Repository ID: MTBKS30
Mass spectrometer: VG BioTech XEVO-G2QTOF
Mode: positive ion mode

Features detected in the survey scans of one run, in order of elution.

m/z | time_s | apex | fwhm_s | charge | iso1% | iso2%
612.165 | 224 | 5.5e2 | 1 | - | - | -
220.152 | 224 | 4.5e2 | 1 | - | - | -
705.255 | 224 | 7.9e2 | 1 | 1 | 27 | -
630.174 | 224 | 5.3e2 | 1 | - | - | -
631.205 | 224 | 4.3e2 | 2 | - | - | -
918.284 | 224 | 1.1e3 | 1 | - | - | -
207.065 | 224 | 4.6e2 | 1 | - | - | -
919.270 | 224 | 4.6e2 | 1 | - | - | -
611.186 | 224 | 1.1e3 | 1 | - | - | -
664.225 | 224 | 7.6e2 | 1 | - | - | -
537.200 | 224 | 4.0e2 | 1 | - | - | -
624.287 | 224 | 6.9e2 | 3 | - | - | -
705.239 | 224 | 9.7e2 | 2 | - | - | -
933.235 | 224 | 8.7e2 | 1 | - | - | -
705.227 | 225 | 9.6e2 | 1 | - | - | -
517.134 | 225 | 6.8e2 | 1 | - | - | -
933.252 | 225 | 1.1e3 | 2 | - | - | -
919.246 | 225 | 6.0e2 | 1 | 1 | 39 | -
374.176 | 225 | 4.4e2 | 3 | - | - | -
668.244 | 225 | 5.8e2 | 1 | 1 | 47 | -
259.086 | 225 | 5.5e2 | 1 | - | - | -
637.251 | 225 | 4.7e2 | 2 | - | - | -
355.104 | 225 | 3.9e2 | 1 | - | - | -
1310.424 | 225 | 4.5e2 | 1 | - | - | -
163.039 | 225 | 1.0e3 | 2 | - | - | -
549.259 | 225 | 4.7e2 | 1 | - | - | -
668.236 | 226 | 4.0e2 | 2 | - | - | -
619.257 | 226 | 4.0e2 | 1 | - | - | -
1030.442 | 226 | 3.7e2 | 2 | - | - | -
448.108 | 226 | 9.4e2 | 1 | - | - | -
449.123 | 226 | 5.5e2 | 1 | - | - | -
127.039 | 226 | 5.4e2 | 3 | - | - | -
226.176 | 226 | 4.8e2 | 1 | - | - | -
517.145 | 226 | 4.7e2 | 1 | - | - | -
1310.444 | 226 | 4.0e2 | 1 | - | - | -
97.028 | 226 | 5.0e2 | 2 | - | - | -
449.109 | 226 | 5.6e2 | 2 | - | - | -
636.252 | 226 | 1.1e3 | 2 | - | - | -
355.108 | 226 | 3.8e2 | 1 | - | - | -
918.237 | 226 | 9.0e2 | 1 | - | - | -
